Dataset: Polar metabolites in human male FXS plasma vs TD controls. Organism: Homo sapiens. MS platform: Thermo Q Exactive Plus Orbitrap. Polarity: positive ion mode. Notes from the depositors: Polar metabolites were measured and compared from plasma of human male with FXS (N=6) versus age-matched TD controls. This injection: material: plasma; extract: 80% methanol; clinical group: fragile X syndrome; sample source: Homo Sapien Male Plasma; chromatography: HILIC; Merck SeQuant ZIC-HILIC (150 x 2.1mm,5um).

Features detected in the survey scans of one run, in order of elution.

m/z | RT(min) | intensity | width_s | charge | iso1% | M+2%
248.233 | 4.94 | 5.1e4 | 14 | - | - | -
144.065 | 4.96 | 1.5e5 | 29 | - | - | -
252.048 | 4.96 | 7.8e4 | 33 | - | - | -
255.243 | 4.96 | 6.3e4 | 47 | - | - | -
88.112 | 4.99 | 3.4e5 | 56 | - | - | -
113.071 | 4.99 | 2.6e5 | 257 | - | - | -
126.066 | 4.99 | 2.1e5 | 20 | - | - | -
197.128 | 4.99 | 9.1e4 | 46 | - | - | -
116.082 | 4.99 | 7.5e4 | 44 | - | - | -
148.116 | 4.99 | 7.2e4 | 42 | - | - | -
139.098 | 4.99 | 7.2e4 | 30 | - | - | -
188.092 | 4.99 | 6.5e4 | 13 | - | - | -
249.144 | 4.99 | 6.4e4 | 36 | - | - | -
143.118 | 5.01 | 3.5e5 | 19 | - | - | -
114.055 | 5.01 | 2.3e5 | 26 | - | - | -
232.040 | 5.01 | 1.9e5 | 29 | - | - | -
136.087 | 5.01 | 1.7e5 | 95 | - | - | -
428.275 | 5.01 | 1.1e5 | 21 | - | - | -
180.113 | 5.01 | 1.0e5 | 158 | - | - | -
284.196 | 5.01 | 9.0e4 | 23 | - | - | -
195.088 | 5.01 | 8.4e4 | 33 | - | - | -
186.221 | 5.01 | 6.1e4 | 13 | - | - | -
119.049 | 5.01 | 5.6e4 | 29 | - | - | -
177.113 | 5.01 | 5.5e4 | 30 | - | - | -
181.108 | 5.01 | 4.4e4 | 10 | - | - | -
133.076 | 5.04 | 9.0e4 | 80 | - | - | -
116.090 | 5.04 | 8.1e4 | 36 | - | - | -
104.104 | 5.04 | 7.3e4 | 32 | - | - | -
212.084 | 5.04 | 7.0e4 | 7 | - | - | -
226.118 | 5.04 | 7.0e4 | 7 | - | - | -
250.987 | 5.04 | 6.8e4 | 7 | - | - | -
160.901 | 5.04 | 6.1e4 | 13 | - | - | -
160.061 | 5.04 | 5.5e4 | 13 | - | - | -
164.070 | 5.04 | 4.5e4 | 16 | - | - | -
89.108 | 5.06 | 1.4e5 | 54 | - | - | -
118.082 | 5.06 | 1.2e5 | 32 | - | - | -
294.154 | 5.06 | 1.1e5 | 13 | - | - | -
202.108 | 5.06 | 7.9e4 | 115 | - | - | -
182.081 | 5.06 | 6.0e4 | 29 | - | - | -
119.060 | 5.06 | 5.6e4 | 21 | - | - | -
179.154 | 5.06 | 4.7e4 | 16 | - | - | -
142.086 | 5.08 | 2.3e5 | 16 | - | - | -
114.111 | 5.08 | 1.7e5 | 54 | - | - | -
175.001 | 5.08 | 1.2e5 | 17 | - | - | -
182.103 | 5.08 | 9.1e4 | 11 | - | - | -
208.133 | 5.08 | 8.9e4 | 49 | - | - | -
150.102 | 5.08 | 8.3e4 | 167 | - | - | -
203.102 | 5.08 | 6.1e4 | 16 | - | - | -
177.066 | 5.08 | 5.8e4 | 11 | - | - | -
178.108 | 5.08 | 5.7e4 | 13 | - | - | -
234.185 | 5.08 | 5.0e4 | 9 | - | - | -
124.041 | 5.08 | 4.6e4 | 11 | - | - | -
182.084 | 5.11 | 6.9e4 | 14 | - | - | -
157.061 | 5.11 | 6.5e4 | 11 | - | - | -
179.092 | 5.11 | 5.3e4 | 17 | - | - | -
117.139 | 5.11 | 5.2e4 | 17 | - | - | -
173.128 | 5.13 | 4.6e5 | 30 | 1 | 12 | -
152.070 | 5.13 | 1.4e5 | 53 | - | - | -
164.067 | 5.13 | 1.2e5 | 80 | - | - | -
197.092 | 5.13 | 6.8e4 | 17 | - | - | -
193.108 | 5.13 | 6.5e4 | 13 | - | - | -
205.097 | 5.13 | 5.8e4 | 17 | - | - | -
112.112 | 5.13 | 5.5e4 | 27 | - | - | -
178.097 | 5.13 | 5.3e4 | 36 | - | - | -
224.139 | 5.13 | 5.3e4 | 20 | - | - | -
85.040 | 5.13 | 4.9e4 | 17 | - | - | -
118.134 | 5.13 | 4.6e4 | 19 | - | - | -
209.128 | 5.13 | 4.5e4 | 19 | - | - | -
82.066 | 5.13 | 4.5e4 | 16 | - | - | -
130.123 | 5.15 | 3.2e5 | 112 | - | - | -
136.056 | 5.15 | 5.2e4 | 10 | - | - | -
132.055 | 5.15 | 3.9e4 | 14 | - | - | -
120.102 | 5.18 | 2.1e5 | 26 | - | - | -
134.071 | 5.18 | 5.7e4 | 24 | - | - | -
200.176 | 5.20 | 1.1e5 | 14 | - | - | -
210.095 | 5.20 | 8.8e4 | 17 | - | - | -
128.090 | 5.20 | 6.5e4 | 32 | - | - | -
127.058 | 5.20 | 6.1e4 | 37 | - | - | -
178.086 | 5.23 | 3.6e5 | 17 | - | - | -
151.086 | 5.23 | 1.3e5 | 110 | - | - | -
182.165 | 5.23 | 9.2e4 | 37 | - | - | -
217.118 | 5.23 | 8.2e4 | 36 | - | - | -
104.111 | 5.23 | 5.7e4 | 11 | - | - | -
162.045 | 5.23 | 5.4e4 | 11 | - | - | -
165.062 | 5.25 | 1.5e5 | 20 | - | - | -
149.082 | 5.25 | 6.4e4 | 42 | - | - | -
200.237 | 5.25 | 5.5e4 | 30 | - | - | -
157.045 | 5.25 | 4.5e4 | 14 | - | - | -
136.076 | 5.27 | 1.5e5 | 23 | - | - | -
144.106 | 5.27 | 1.3e5 | 11 | - | - | -
181.039 | 5.27 | 1.2e5 | 16 | - | - | -
184.068 | 5.27 | 1.1e5 | 16 | - | - | -
316.189 | 5.27 | 8.2e4 | 43 | - | - | -
200.045 | 5.27 | 7.2e4 | 10 | - | - | -
333.168 | 5.27 | 5.2e4 | 23 | - | - | -
156.138 | 5.27 | 4.6e4 | 10 | - | - | -
262.164 | 5.30 | 4.2e5 | 20 | 1 | 11 | -
192.065 | 5.30 | 3.4e5 | 17 | - | - | -
94.065 | 5.30 | 1.9e5 | 23 | - | - | -
140.013 | 5.30 | 1.0e5 | 17 | - | - | -
163.086 | 5.30 | 9.4e4 | 102 | - | - | -
319.054 | 5.30 | 8.2e4 | 10 | - | - | -
333.144 | 5.30 | 5.2e4 | 13 | - | - | -
291.106 | 5.30 | 5.0e4 | 11 | - | - | -
183.079 | 5.30 | 5.0e4 | 16 | - | - | -
129.139 | 5.32 | 1.8e5 | 30 | - | - | -
140.070 | 5.32 | 1.1e5 | 49 | - | - | -
107.967 | 5.32 | 1.0e5 | 14 | - | - | -
184.181 | 5.32 | 9.6e4 | 49 | - | - | -
130.097 | 5.32 | 7.8e4 | 44 | - | - | -
102.066 | 5.32 | 7.5e4 | 20 | - | - | -
247.201 | 5.32 | 5.8e4 | 16 | - | - | -
167.101 | 5.32 | 5.2e4 | 16 | - | - | -
140.126 | 5.32 | 4.6e4 | 17 | - | - | -
142.123 | 5.32 | 3.9e4 | 13 | - | - | -
182.058 | 5.35 | 3.0e5 | 14 | - | - | -
98.097 | 5.35 | 2.9e5 | 19 | - | - | -
269.124 | 5.35 | 2.3e5 | 19 | - | - | -
155.154 | 5.35 | 1.6e5 | 23 | - | - | -
221.092 | 5.35 | 1.2e5 | 17 | - | - | -
521.511 | 5.35 | 9.7e4 | 27 | - | - | -
284.331 | 5.35 | 7.4e4 | 34 | - | - | -
157.170 | 5.35 | 6.3e4 | 42 | - | - | -
160.901 | 5.35 | 6.2e4 | 11 | - | - | -
231.074 | 5.35 | 5.2e4 | 11 | - | - | -
160.062 | 5.35 | 4.1e4 | 10 | - | - | -
144.096 | 5.37 | 1.4e5 | 14 | - | - | -
310.114 | 5.37 | 6.0e4 | 20 | - | - | -
810.597 | 5.37 | 6.0e4 | 21 | - | - | -
200.139 | 5.37 | 5.5e4 | 20 | - | - | -
203.081 | 5.37 | 5.1e4 | 14 | - | - | -
248.233 | 5.37 | 4.8e4 | 23 | - | - | -
187.071 | 5.37 | 4.8e4 | 9 | - | - | -
132.097 | 5.39 | 1.5e5 | 17 | - | - | -
202.155 | 5.39 | 6.7e4 | 16 | - | - | -
127.106 | 5.39 | 6.3e4 | 20 | - | - | -
216.170 | 5.39 | 6.0e4 | 19 | - | - | -
225.144 | 5.39 | 5.7e4 | 9 | - | - | -
109.064 | 5.42 | 7.8e4 | 9 | - | - | -
158.165 | 5.42 | 6.5e4 | 23 | - | - | -
85.029 | 5.44 | 4.2e5 | 6 | - | - | -
209.149 | 5.44 | 6.6e4 | 23 | - | - | -
222.123 | 5.44 | 6.0e4 | 43 | - | - | -
71.061 | 5.44 | 5.0e4 | 17 | - | - | -
207.017 | 5.44 | 4.4e4 | 9 | - | - | -
219.170 | 5.47 | 3.5e5 | 10 | - | - | -
142.097 | 5.47 | 1.8e5 | 62 | - | - | -
107.061 | 5.47 | 1.8e5 | 50 | - | - | -
173.092 | 5.47 | 1.7e5 | 16 | - | - | -
156.113 | 5.47 | 1.4e5 | 24 | - | - | -
194.129 | 5.47 | 1.1e5 | 60 | - | - | -
154.053 | 5.47 | 9.7e4 | 13 | - | - | -
189.113 | 5.47 | 8.3e4 | 47 | - | - | -
154.086 | 5.47 | 7.6e4 | 43 | - | - | -
134.117 | 5.47 | 6.7e4 | 34 | - | - | -
104.110 | 5.47 | 4.9e4 | 11 | - | - | -
129.066 | 5.49 | 1.8e5 | 191 | - | - | -
195.122 | 5.49 | 1.6e5 | 56 | - | - | -
162.076 | 5.49 | 1.0e5 | 16 | - | - | -
73.085 | 5.49 | 8.6e4 | 20 | - | - | -
428.275 | 5.49 | 8.1e4 | 21 | - | - | -
174.112 | 5.49 | 5.7e4 | 11 | - | - | -
124.041 | 5.49 | 5.1e4 | 7 | - | - | -
141.138 | 5.51 | 1.5e5 | 53 | - | - | -
84.045 | 5.51 | 1.4e5 | 23 | - | - | -
146.165 | 5.51 | 1.0e5 | 9 | - | - | -
182.129 | 5.51 | 9.2e4 | 149 | - | - | -
204.142 | 5.51 | 9.0e4 | 9 | - | - | -
146.129 | 5.51 | 6.4e4 | 33 | - | - | -
163.133 | 5.51 | 5.6e4 | 10 | - | - | -
130.050 | 5.54 | 2.8e5 | 10 | - | - | -
198.087 | 5.54 | 2.3e5 | 14 | - | - | -
230.149 | 5.54 | 1.6e5 | 19 | - | - | -
245.149 | 5.54 | 1.2e5 | 87 | - | - | -
149.128 | 5.54 | 1.0e5 | 50 | - | - | -
161.095 | 5.54 | 6.7e4 | 9 | - | - | -
261.087 | 5.56 | 3.2e5 | 16 | - | - | -
145.049 | 5.56 | 3.1e5 | 17 | - | - | -
277.061 | 5.56 | 1.8e5 | 10 | - | - | -
165.102 | 5.56 | 1.7e5 | 6 | - | - | -
211.107 | 5.56 | 1.4e5 | 60 | - | - | -
129.054 | 5.56 | 1.0e5 | 10 | - | - | -
189.159 | 5.56 | 8.4e4 | 47 | - | - | -
261.121 | 5.56 | 8.1e4 | 31 | - | - | -
205.120 | 5.58 | 3.4e5 | 10 | - | - | -
176.066 | 5.58 | 2.1e5 | 30 | - | - | -
198.079 | 5.58 | 1.8e5 | 11 | - | - | -
132.149 | 5.58 | 1.2e5 | 7 | - | - | -
192.113 | 5.58 | 1.0e5 | 128 | - | - | -
176.118 | 5.58 | 1.0e5 | 23 | - | - | -
197.092 | 5.58 | 8.5e4 | 14 | - | - | -
112.051 | 5.61 | 2.1e5 | 26 | - | - | -
222.112 | 5.61 | 1.8e5 | 19 | - | - | -
82.066 | 5.63 | 2.0e5 | 13 | - | - | -
174.014 | 5.63 | 1.6e5 | 11 | - | - | -
303.191 | 5.68 | 2.3e5 | 13 | - | - | -
235.080 | 5.68 | 1.9e5 | 21 | - | - | -
181.097 | 5.68 | 1.9e5 | 257 | - | - | -
200.184 | 5.68 | 1.3e5 | 43 | - | - | -
295.201 | 5.70 | 3.6e5 | 11 | - | - | -
